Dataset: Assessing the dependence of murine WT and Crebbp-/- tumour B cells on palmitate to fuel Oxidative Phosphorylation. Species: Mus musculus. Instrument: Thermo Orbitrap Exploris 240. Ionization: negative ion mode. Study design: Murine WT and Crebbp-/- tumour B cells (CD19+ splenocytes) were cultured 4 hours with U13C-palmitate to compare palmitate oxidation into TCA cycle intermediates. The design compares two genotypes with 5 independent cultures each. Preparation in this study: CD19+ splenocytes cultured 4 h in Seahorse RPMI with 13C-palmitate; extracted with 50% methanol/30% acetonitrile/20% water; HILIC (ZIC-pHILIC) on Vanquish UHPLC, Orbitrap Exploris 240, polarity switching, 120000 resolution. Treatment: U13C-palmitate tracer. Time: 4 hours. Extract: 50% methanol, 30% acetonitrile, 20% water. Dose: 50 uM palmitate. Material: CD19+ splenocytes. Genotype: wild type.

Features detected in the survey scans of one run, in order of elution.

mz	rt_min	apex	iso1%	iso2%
239.030	6.83	4.4e4	-	-
167.052	6.83	3.9e4	-	-
227.004	6.83	3.8e4	-	-
435.101	6.84	5.5e4	-	-
182.046	6.84	5.1e4	-	-
298.046	6.84	4.1e4	-	-
185.013	6.84	4.0e4	-	-
165.058	6.86	9.2e4	-	-
264.005	6.86	6.6e4	-	-
171.832	6.87	9.8e4	-	-
257.819	6.87	4.5e4	-	-
149.108	6.91	2.8e5	-	-
392.160	6.92	6.6e4	-	-
288.058	6.94	6.8e4	-	-
308.057	6.95	1.2e5	-	-
203.054	6.95	6.0e4	-	-
470.009	6.97	1.0e5	-	-
302.055	6.97	6.7e4	-	-
491.991	6.97	6.1e4	-	-
189.140	6.97	3.7e4	-	-
351.177	6.98	5.2e4	-	-
179.035	6.98	5.0e4	-	-
505.151	6.98	3.9e4	-	-
268.071	6.98	3.8e4	-	-
78.919	6.98	3.5e4	-	-
421.168	7.00	1.3e5	-	-
313.931	7.00	5.7e4	-	-
194.940	7.00	5.5e4	-	-
392.031	7.00	5.5e4	-	-
527.133	7.00	4.9e4	-	-
240.022	7.00	4.8e4	-	-
292.891	7.00	4.5e4	-	-
228.932	7.00	3.6e4	-	-
377.142	7.01	5.2e5	15	9
272.019	7.01	1.2e5	-	-
395.090	7.01	6.4e4	-	-
399.124	7.01	4.6e4	-	-
305.994	7.01	4.5e4	-	-
97.030	7.01	4.4e4	-	-
155.947	7.01	4.1e4	-	-
358.880	7.01	3.6e4	-	-
169.834	7.03	3.0e5	-	-
135.971	7.03	1.4e5	-	-
632.256	7.03	9.3e4	24	-
310.902	7.03	5.8e4	-	-
112.988	7.03	4.9e4	-	-
161.009	7.03	3.9e4	-	-
129.019	7.05	7.2e5	-	-
381.203	7.05	9.8e4	-	-
235.954	7.05	8.0e4	-	-
167.054	7.05	5.7e4	-	-
166.051	7.05	4.6e4	-	-
328.925	7.05	4.3e4	-	-
168.059	7.05	4.1e4	-	-
191.020	7.06	7.2e5	-	-
206.047	7.06	4.9e5	-	-
168.050	7.06	3.1e5	-	-
154.947	7.06	2.7e5	-	-
355.098	7.06	2.5e5	-	-
343.063	7.06	1.9e5	-	-
250.037	7.06	1.8e5	-	-
312.011	7.06	1.2e5	-	-
174.955	7.06	1.1e5	-	-
290.029	7.06	9.8e4	-	-
220.936	7.06	4.9e4	-	-
266.038	7.06	4.6e4	-	-
380.186	7.06	4.3e4	-	-
80.012	7.06	4.2e4	-	-
127.076	7.06	4.0e4	-	-
298.914	7.08	7.6e4	-	-
122.968	7.08	5.8e4	-	-
162.960	7.08	5.1e4	-	-
347.103	7.08	4.9e4	-	-
95.976	7.08	4.9e4	-	-
118.051	7.09	4.7e5	-	-
147.030	7.09	4.6e5	-	-
173.958	7.09	1.6e5	18	-
410.042	7.11	6.6e4	-	-
308.099	7.11	6.2e4	-	-
169.051	7.11	4.3e4	-	-
150.112	7.11	3.5e4	-	-
73.030	7.12	4.7e5	-	-
195.051	7.12	1.9e5	-	-
275.054	7.12	5.5e4	-	-
83.014	7.12	5.4e4	-	-
130.023	7.12	5.0e4	-	-
165.019	7.14	5.5e5	10	-
109.041	7.14	1.2e5	-	-
83.025	7.14	1.1e5	-	-
211.001	7.14	5.3e4	-	-
300.130	7.14	4.3e4	-	-
239.115	7.16	6.3e4	-	-
260.058	7.16	4.1e4	-	-
292.016	7.17	4.4e5	-	-
310.078	7.17	1.4e5	-	-
369.993	7.17	4.8e4	-	-
166.060	7.17	4.2e4	-	-
298.114	7.19	7.2e5	13	-
329.139	7.19	8.8e4	-	-
307.095	7.19	7.2e4	-	-
292.067	7.19	7.0e4	-	-
166.050	7.19	5.1e4	-	-
293.016	7.19	3.8e4	-	-
662.102	7.19	3.5e4	-	-
248.058	7.20	6.8e4	-	-
601.232	7.20	5.2e4	-	-
417.188	7.20	3.8e4	-	-
349.161	7.22	2.1e5	-	-
366.035	7.22	5.9e4	-	-
623.214	7.22	3.8e4	-	-
124.007	7.23	6.1e5	-	-
147.030	7.23	5.5e5	-	-
113.024	7.23	1.4e5	-	-
390.144	7.23	1.3e5	-	-
143.035	7.23	1.3e5	-	-
361.007	7.23	1.2e5	-	-
166.059	7.23	5.0e4	-	-
411.090	7.23	5.0e4	-	-
274.177	7.23	3.9e4	-	-
89.024	7.25	3.0e5	-	-
179.056	7.25	2.1e5	-	-
283.030	7.25	9.4e4	-	-
360.011	7.25	3.6e4	-	-
71.014	7.26	2.8e5	-	-
209.030	7.26	2.7e5	-	-
165.058	7.26	9.5e4	-	-
242.052	7.26	8.7e4	-	-
359.119	7.26	6.0e4	-	-
383.047	7.26	5.4e4	-	-
401.057	7.26	4.2e4	-	-
390.981	7.26	4.0e4	-	-
364.985	7.26	3.8e4	-	-
116.929	7.28	3.7e5	-	-
353.043	7.28	6.1e4	-	-
166.041	7.28	3.5e4	-	-
115.004	7.29	3.8e5	-	-
375.950	7.29	3.5e5	14	17
313.051	7.29	3.3e5	-	-
254.015	7.29	2.6e5	-	-
546.183	7.29	1.3e5	-	-
191.035	7.29	7.9e4	-	-
206.010	7.29	5.4e4	-	-
693.180	7.29	5.1e4	-	-
568.165	7.29	4.6e4	-	-
229.972	7.29	4.1e4	-	-
215.129	7.29	3.6e4	-	-
76.970	7.31	3.7e5	-	-
482.092	7.31	2.6e5	-	-
298.972	7.31	1.2e5	-	-
671.198	7.31	1.0e5	-	-
299.969	7.31	1.0e5	-	-
310.997	7.31	9.0e4	-	-
629.089	7.31	5.9e4	-	-
236.005	7.31	5.0e4	-	-
382.048	7.31	4.8e4	-	-
572.080	7.33	3.0e5	20	-
460.110	7.33	1.9e5	-	-
607.107	7.33	1.7e5	-	-
418.001	7.33	1.4e5	-	-
732.122	7.33	1.3e5	-	-
479.923	7.33	9.7e4	-	-
587.120	7.33	9.0e4	-	-
796.213	7.33	5.8e4	-	-
364.092	7.33	4.9e4	-	-
285.536	7.33	3.7e4	-	-
328.983	7.33	3.6e4	-	-
585.125	7.34	4.5e5	-	-
710.139	7.34	2.7e5	27	24
401.946	7.34	2.0e5	-	-
419.957	7.34	8.1e4	-	-
857.137	7.34	7.8e4	-	-
648.043	7.34	5.7e4	-	-
400.950	7.34	4.7e4	-	-
403.555	7.34	3.8e4	-	-
521.033	7.36	5.2e5	12	-
771.063	7.36	2.4e5	-	-
130.051	7.36	2.2e5	-	-
835.154	7.36	2.2e5	29	29
126.012	7.36	1.6e5	-	-
165.058	7.36	8.4e4	-	-
808.118	7.36	6.6e4	-	-
793.045	7.36	6.2e4	-	-
472.014	7.36	4.2e4	-	-
286.010	7.36	3.9e4	-	-
403.943	7.36	3.7e4	-	-
194.906	7.37	6.1e5	-	-
132.868	7.37	1.3e5	-	-
291.953	7.37	9.2e4	-	-
282.995	7.37	5.0e4	-	-
897.079	7.37	5.0e4	-	-
773.059	7.39	8.5e4	-	-
249.019	7.39	8.5e4	-	-
885.588	7.39	4.6e4	-	-
374.037	7.40	1.2e5	-	-
854.625	7.40	1.0e5	53	-
792.118	7.40	9.5e4	57	-
812.089	7.40	9.4e4	148	-
250.021	7.40	7.1e4	-	-
822.579	7.40	5.8e4	79	-
898.074	7.40	4.7e4	-	-
